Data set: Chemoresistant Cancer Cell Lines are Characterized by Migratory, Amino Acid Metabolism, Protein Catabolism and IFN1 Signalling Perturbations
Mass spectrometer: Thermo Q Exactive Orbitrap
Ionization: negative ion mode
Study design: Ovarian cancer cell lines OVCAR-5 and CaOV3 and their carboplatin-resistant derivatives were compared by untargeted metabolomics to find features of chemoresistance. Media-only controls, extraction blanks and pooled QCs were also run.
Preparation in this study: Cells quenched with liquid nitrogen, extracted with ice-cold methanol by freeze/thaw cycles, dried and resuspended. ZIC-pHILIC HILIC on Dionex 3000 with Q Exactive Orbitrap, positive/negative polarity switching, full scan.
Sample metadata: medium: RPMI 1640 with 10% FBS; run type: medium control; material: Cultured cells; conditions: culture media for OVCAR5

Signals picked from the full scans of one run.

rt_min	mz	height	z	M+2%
9.04	96.9354	4.3e6	-	-
9.10	205.8319	8.4e7	-	-
9.10	203.8341	6.9e7	1	-
9.12	207.8297	3.3e7	-	-
9.25	166.0177	3.8e6	1	6
9.27	371.2180	3.6e6	-	-
9.32	112.0514	5.7e6	1	-
9.33	191.9837	4.2e6	-	-
9.38	181.0503	4.0e6	1	-
9.47	96.9353	2.9e6	-	-
9.53	209.8274	4.6e6	-	-
9.60	111.0198	2.5e6	-	-
9.63	372.1041	1.1e7	1	3
9.63	514.3241	6.1e6	1	5
9.68	164.0714	4.7e7	1	1
9.74	580.3706	4.1e6	-	-
9.79	128.0251	3.8e6	-	-
9.83	89.0242	7.2e7	1	-
9.91	128.0533	4.5e6	-	-
9.94	89.0242	8.5e7	1	-
9.94	187.0416	1.3e7	-	-
9.97	186.0453	3.1e6	-	-
10.00	128.0507	4.1e6	-	-
10.04	535.2892	4.8e6	1	38
10.20	128.0519	6.7e6	1	-
10.20	91.0398	2.6e6	-	-
10.26	130.0870	1.3e8	1	-
10.26	225.0065	2.5e6	1	42
10.27	137.1041	3.8e6	-	-
10.33	128.0192	9.1e6	-	-
10.35	128.0272	1.2e7	-	-
10.35	128.0530	7.6e6	-	-
10.35	207.9673	3.1e6	-	-
10.36	316.8637	1.8e7	1	-
10.36	279.0593	7.7e6	-	-
10.38	128.0351	1.5e9	1	1
10.38	129.0325	5.4e6	-	-
10.42	227.9311	2.2e7	-	-
10.42	314.8660	1.5e7	-	-
10.42	318.8615	6.8e6	1	-
10.42	407.7943	4.1e6	-	-
10.42	403.7982	3.8e6	-	-
10.44	257.0775	8.9e7	1	2
10.44	128.0450	1.1e7	-	-
10.45	318.9991	4.9e7	1	45
10.47	225.9334	2.8e7	1	-
10.47	405.7962	7.1e6	-	-
10.47	229.9285	4.4e6	-	-
10.48	339.1223	2.7e6	-	-
10.51	128.0514	9.7e6	1	-
10.53	128.0164	7.3e6	-	-
10.56	128.0221	7.9e6	-	-
10.57	128.0544	3.0e6	-	-
10.59	325.8291	2.7e6	-	-
10.77	451.3280	4.2e6	1	7
10.77	225.0065	2.6e6	-	-
10.78	130.0871	1.3e8	1	-
10.78	513.3284	3.9e6	-	-
10.80	114.9015	1.0e7	-	-
10.80	227.9855	2.7e6	-	-
10.83	116.8993	7.2e6	-	-
10.89	232.7636	5.1e6	-	-
10.89	234.7611	3.6e6	-	-
10.89	230.7659	3.1e6	-	-
10.91	131.0096	3.5e6	1	-
10.98	165.0765	2.9e6	1	-
11.07	383.6971	1.3e7	-	-
11.07	385.6951	9.8e6	-	-
11.07	381.6991	6.2e6	1	-
11.07	387.6931	4.0e6	1	23
11.07	472.6297	2.9e6	-	-
11.09	136.0402	3.2e6	1	-
11.09	474.6275	2.8e6	1	57
11.10	148.0435	2.3e7	1	-
11.16	166.0540	5.6e6	-	-
11.18	189.0401	4.2e6	-	-
11.28	514.3239	8.7e6	1	7
11.34	216.1133	2.5e6	-	-
11.36	203.0824	1.5e7	1	-
11.41	145.0693	3.6e6	-	-
11.42	145.0347	2.7e6	-	-
11.47	269.9677	8.7e6	-	-
11.47	271.9658	3.8e6	-	-
11.48	250.8170	2.7e6	-	-
11.50	145.0549	1.6e7	-	-
11.50	188.9036	1.4e7	-	-
11.50	286.8017	8.1e6	-	-
11.50	288.7994	3.6e6	-	-
11.51	284.8038	7.0e6	-	-
11.53	186.9055	2.9e7	-	-
11.53	145.0757	2.6e6	-	-
11.54	159.8864	1.3e7	-	-
11.54	161.8842	9.0e6	-	-
11.56	261.7801	5.4e6	-	-
11.56	146.9653	3.4e6	-	-
11.56	230.8531	2.7e6	-	-
11.57	249.8927	1.5e7	-	-
11.57	259.7824	9.3e6	-	-
11.57	145.0279	4.7e6	-	-
11.59	257.7849	6.5e6	-	-
11.59	248.8933	2.7e6	-	-
11.60	145.0313	1.1e7	-	-
11.60	243.8988	4.7e6	-	-
11.62	251.8895	8.4e6	1	74
11.66	145.0040	2.5e6	-	-
11.68	424.8096	3.6e6	-	-
11.68	151.0255	3.3e6	-	-
11.69	145.0503	2.3e9	1	1
11.69	333.8790	1.2e7	1	42
11.69	331.8812	1.1e7	1	-
11.71	101.0605	2.1e7	1	-
11.71	422.8116	6.5e6	-	-
11.71	420.8136	3.8e6	-	-
11.71	127.0401	2.9e6	-	-
11.72	145.0346	9.6e6	-	-
11.72	121.0505	3.4e6	-	-
11.74	145.0272	8.0e6	-	-
11.75	145.0691	1.2e7	1	-
11.77	145.0595	1.7e7	-	-
11.78	145.0659	1.1e7	-	-
11.80	242.9486	1.4e7	-	-
11.80	353.0298	6.7e6	1	-
11.80	342.8447	3.9e6	-	-
11.80	340.8468	2.8e6	-	-
11.84	244.9464	1.1e7	1	18
11.86	206.9719	3.6e6	-	-
11.86	355.0280	3.5e6	-	-
11.95	145.0284	2.8e6	-	-
12.08	451.3280	3.9e6	1	-
12.10	225.1605	5.4e6	1	-
12.10	513.3283	3.5e6	-	-
12.12	116.0715	3.8e7	1	-
12.40	114.0558	2.0e7	1	-
12.52	145.0694	1.2e7	-	-
12.52	145.0348	8.2e6	-	-
12.52	144.1704	2.5e6	-	-
12.54	145.0596	1.6e7	-	-
12.55	145.0295	8.9e6	-	-
12.55	127.0401	2.5e6	-	-
12.57	242.9486	2.2e7	1	74
12.57	145.0408	1.5e7	-	-
12.57	145.0384	1.3e7	-	-
12.57	145.0657	9.1e6	-	-
12.57	331.8812	7.3e6	-	-
12.57	422.8117	4.3e6	-	-
12.57	340.8468	3.9e6	-	-
12.58	333.8791	8.5e6	-	-
12.58	335.8768	3.6e6	-	-
12.58	424.8097	2.6e6	-	-
12.60	145.0503	2.1e9	1	1
12.60	101.0605	2.1e7	1	-
12.60	353.0297	8.4e6	1	41
12.60	342.8447	5.2e6	-	-
12.60	206.9719	3.7e6	-	-
12.61	246.9438	3.3e6	-	-
12.61	344.8423	3.1e6	-	-
12.61	313.0900	2.8e6	-	-
12.61	89.0242	2.5e6	-	-
12.63	145.0740	3.5e6	-	-
12.72	135.0297	1.2e7	1	-
12.86	180.0664	4.5e7	1	-
12.87	151.0609	7.1e6	-	-
12.87	383.1218	3.3e6	1	-
13.19	116.8993	1.3e7	-	-
13.36	164.0385	3.0e6	-	-
13.37	135.0297	7.0e7	1	1
13.37	232.9280	8.5e6	1	83
13.37	89.0241	3.4e6	-	-
13.39	323.0785	3.4e6	1	-
13.40	315.0929	2.0e7	1	3
13.51	366.1082	5.4e6	-	-
13.54	161.0453	4.9e6	1	-
13.54	113.0242	4.0e6	1	-
13.55	179.0558	2.9e7	-	-
13.55	367.1046	2.2e7	1	-
13.55	359.1189	1.1e7	1	-
13.55	89.0242	7.6e6	-	-
13.55	276.9541	5.3e6	1	79
13.55	143.0347	3.1e6	1	-
13.61	89.0242	7.4e6	-	-
13.61	242.0515	4.0e6	-	-
13.63	165.0402	5.3e6	-	-
13.64	308.0983	3.1e6	1	-
13.74	369.1204	6.1e6	1	-
13.84	181.0715	5.3e7	1	-
13.84	371.1360	7.1e6	1	3
13.95	307.1142	1.6e7	1	3
13.98	367.1046	8.7e6	1	-
14.10	214.7976	8.1e6	-	-
14.10	212.7999	5.4e6	-	-
14.10	216.7952	4.4e6	-	-
14.10	118.8967	3.3e6	-	-
14.11	114.9015	1.7e7	-	-
14.14	332.6594	7.3e6	-	-
14.14	330.6619	6.8e6	-	-
14.14	334.6570	4.6e6	-	-
14.16	232.7634	7.7e7	-	-
14.16	234.7610	5.8e7	-	-
14.16	230.7659	4.2e7	-	-
14.16	236.7585	2.1e7	-	-
14.16	89.0242	2.6e6	-	-
14.17	238.7560	4.2e6	-	-
14.19	312.7306	1.5e7	1	78
14.19	310.1138	1.1e7	1	-
14.19	310.7327	8.4e6	1	-
14.19	214.8323	7.9e6	1	40
14.19	212.8343	6.8e6	-	-
14.21	316.7259	4.9e6	-	-
14.21	195.0507	3.6e6	1	-
14.22	223.7979	4.1e7	1	56
14.22	221.8002	2.6e7	1	-
14.22	123.9018	1.9e7	1	68
14.22	130.0507	1.9e7	1	-
14.22	227.7932	5.6e6	-	-
14.22	127.8971	2.8e6	-	-
14.28	101.0241	3.8e6	-	-
14.40	359.1189	1.5e7	1	4
14.40	89.0242	1.3e7	1	-
14.42	179.0558	4.1e7	1	-
14.42	113.0242	8.4e6	-	-
14.42	119.0347	7.9e6	-	-
14.42	101.0242	6.4e6	1	-
14.43	161.0453	9.4e6	-	-
14.43	143.0347	4.9e6	1	-
14.49	266.0876	2.9e6	-	-
14.52	157.0364	6.9e6	-	-
14.52	215.0667	2.9e6	-	-
14.57	118.0508	1.0e7	1	-
14.61	132.8676	1.9e8	-	-
14.61	89.0242	8.0e6	-	-
14.64	134.8651	2.3e8	-	-
14.64	136.8625	8.3e7	-	-
14.64	138.8599	1.1e7	-	-
14.68	195.0507	1.4e7	1	-
14.68	154.0620	4.9e6	1	-
14.92	89.0242	8.6e6	-	-
14.92	219.0338	4.0e6	-	-
14.93	214.9983	6.9e6	-	-
14.93	215.0108	5.2e6	-	-
14.93	215.0156	4.9e6	-	-
14.93	215.0603	4.0e6	-	-
14.93	395.0953	3.6e6	-	-
14.96	215.0324	8.2e8	1	33
14.96	167.8364	1.9e7	-	-
14.96	197.8075	2.9e6	-	-
14.98	325.1248	1.9e7	1	-
14.99	145.0616	2.1e8	-	-
14.99	169.8338	2.8e7	-	-
14.99	171.8311	1.4e7	-	-
15.01	181.0383	1.6e7	1	38
15.01	127.0511	6.3e6	-	-
15.01	173.8297	3.7e6	-	-
15.01	237.1259	3.2e6	-	-
15.01	214.9920	3.0e6	-	-
15.02	215.0041	2.8e6	-	-
15.04	146.0456	6.8e7	1	-
15.04	146.0648	1.2e7	1	-
15.04	487.3048	6.3e6	-	-
15.04	152.0594	3.4e6	-	-
15.04	326.1089	3.3e6	1	-
15.08	203.0203	2.8e6	-	-
15.16	170.8330	4.8e7	-	-
15.16	168.8360	3.0e7	-	-
15.16	174.8281	1.5e7	-	-
15.19	89.0244	6.8e6	-	-
15.25	274.1041	3.8e6	1	-
15.33	172.8303	3.5e7	-	-
15.33	137.0404	5.5e6	-	-
15.33	176.8254	4.0e6	-	-
15.33	189.9885	3.5e6	-	-
15.33	287.0494	3.4e6	-	-
15.33	115.0035	2.8e6	-	-
15.34	132.0300	1.5e8	1	1
15.36	113.0355	2.7e6	-	-
15.37	131.0460	2.6e7	1	-
15.39	167.0227	3.3e6	-	-
15.43	89.0242	5.3e6	-	-
15.43	174.0455	2.5e6	-	-
15.48	142.9726	3.6e6	-	-
15.50	140.9756	3.4e6	-	-
15.50	193.9787	3.1e6	-	-
15.51	195.9758	4.1e6	-	-
15.60	92.9278	3.1e6	-	-
15.62	96.9696	1.0e8	1	39
15.62	145.0615	2.8e6	-	-
15.63	170.8330	5.7e7	-	-
15.63	172.8304	4.3e7	-	-
15.63	168.8360	3.5e7	-	-
15.63	174.8280	1.9e7	-	-
15.63	215.0325	1.1e7	1	31
15.63	176.8254	4.4e6	-	-
15.63	154.0620	3.9e6	-	-
15.63	112.9854	3.7e6	-	-
15.63	175.0470	2.5e6	-	-
15.65	169.8339	1.2e7	-	-
15.65	214.7829	1.0e7	-	-
15.65	216.7802	9.8e6	-	-
15.65	167.8365	8.1e6	-	-
15.65	171.8312	6.0e6	-	-
15.65	218.7780	5.4e6	-	-
15.65	212.7855	5.2e6	-	-
15.65	173.8307	3.1e6	-	-
15.66	145.0504	1.1e8	1	1
15.66	128.0351	1.1e7	-	-
15.68	180.8126	2.4e7	-	-
15.68	222.7645	7.1e6	-	-
15.68	182.8102	4.3e6	-	-
15.68	197.8077	3.1e6	-	-
15.68	220.7664	2.9e6	-	-
15.69	224.7625	5.1e6	-	-
15.69	174.0881	3.1e6	1	-
15.71	117.0191	1.6e7	1	-
15.74	147.0296	3.2e6	1	-
15.75	237.9019	3.6e6	-	-
15.75	255.2326	3.0e6	-	-
15.77	176.8171	2.6e7	-	-
15.77	104.0351	1.9e7	1	-
15.77	89.0242	8.2e6	-	-
15.77	239.8988	4.4e6	1	67
15.78	178.8149	4.8e7	-	-
15.81	104.0351	2.1e7	1	1
15.86	223.7979	3.4e7	-	-
15.86	221.8002	2.2e7	-	-
15.86	225.7956	1.9e7	-	-
15.86	201.1494	1.8e7	-	-
15.86	231.0595	3.0e6	-	-
15.86	267.7476	2.8e6	-	-
15.88	89.0242	8.0e6	-	-
15.91	274.7155	3.3e6	-	-
15.92	278.7109	7.8e6	-	-
15.94	487.3049	4.8e6	1	32
15.94	94.9804	2.7e6	-	-
15.95	276.7132	7.6e6	-	-
15.95	227.7932	4.7e6	-	-
15.95	280.7086	3.3e6	-	-
15.98	232.7635	3.8e7	-	-
15.98	234.7611	2.7e7	-	-
15.98	230.7659	2.1e7	-	-
15.98	236.7586	1.0e7	-	-
16.03	127.8971	2.8e6	-	-
16.04	123.9018	2.0e7	1	65
16.06	216.9281	4.9e6	-	-
16.09	212.8344	8.7e6	-	-
16.09	412.8815	6.5e6	-	-
16.09	174.9467	3.2e6	-	-
16.10	510.8580	4.6e6	-	-
16.10	889.2973	2.8e6	-	-
16.12	132.9461	1.2e7	-	-
16.12	791.3200	4.5e6	1	-
16.12	782.8069	4.3e6	-	-
16.12	840.3089	3.6e6	1	-
16.14	194.9461	4.4e8	1	2
16.14	96.9694	3.4e8	1	1
16.14	292.9229	2.6e8	1	3
16.14	176.9356	1.3e8	1	1
16.14	390.8996	1.1e8	1	4
16.14	488.8763	5.1e7	1	5
16.14	586.8530	2.4e7	-	-
16.14	684.8297	9.3e6	-	-
16.14	134.9431	4.1e6	-	-
16.14	158.9252	3.6e6	-	-
16.14	608.8351	3.5e6	-	-
16.14	414.8447	2.9e6	-	-
16.14	334.8793	2.6e6	-	-
16.15	512.8219	4.4e6	-	-
16.17	314.9049	5.2e6	-	-
16.17	216.8301	4.0e6	-	-
16.17	610.7984	3.5e6	-	-
16.17	254.9131	3.5e6	-	-
16.18	214.8323	9.0e6	-	-
16.33	434.9697	3.6e6	1	12
16.35	336.9930	1.1e7	1	9
16.38	239.0162	3.0e7	1	8
16.41	89.0242	5.0e6	-	-
16.45	138.8599	4.0e6	-	-
16.56	96.9694	5.2e7	-	-
16.58	133.0140	1.8e7	1	1
16.64	232.7635	8.7e7	-	-
16.64	134.8651	8.3e7	-	-
16.64	230.7659	4.7e7	-	-
16.64	136.8625	2.9e7	-	-
16.64	312.7306	1.3e7	-	-
16.64	310.7328	6.5e6	-	-
16.64	316.7260	4.5e6	-	-
16.65	234.7610	6.5e7	-	-
16.65	236.7586	2.4e7	-	-
16.65	314.7284	1.0e7	-	-
16.65	238.7561	4.3e6	-	-
16.76	89.0242	4.6e6	-	-
16.76	130.0871	2.9e6	-	-
16.82	89.0242	4.1e6	-	-
16.94	335.1567	3.9e6	1	-
17.08	96.9694	2.1e7	1	-
17.23	254.9129	2.7e6	-	-
17.26	179.0558	2.4e7	1	1
17.28	96.9694	1.9e7	-	-
17.28	277.0326	1.4e7	1	3
17.29	89.0242	3.7e6	-	-
17.32	194.8679	2.8e6	-	-
17.46	330.6619	8.0e6	-	-
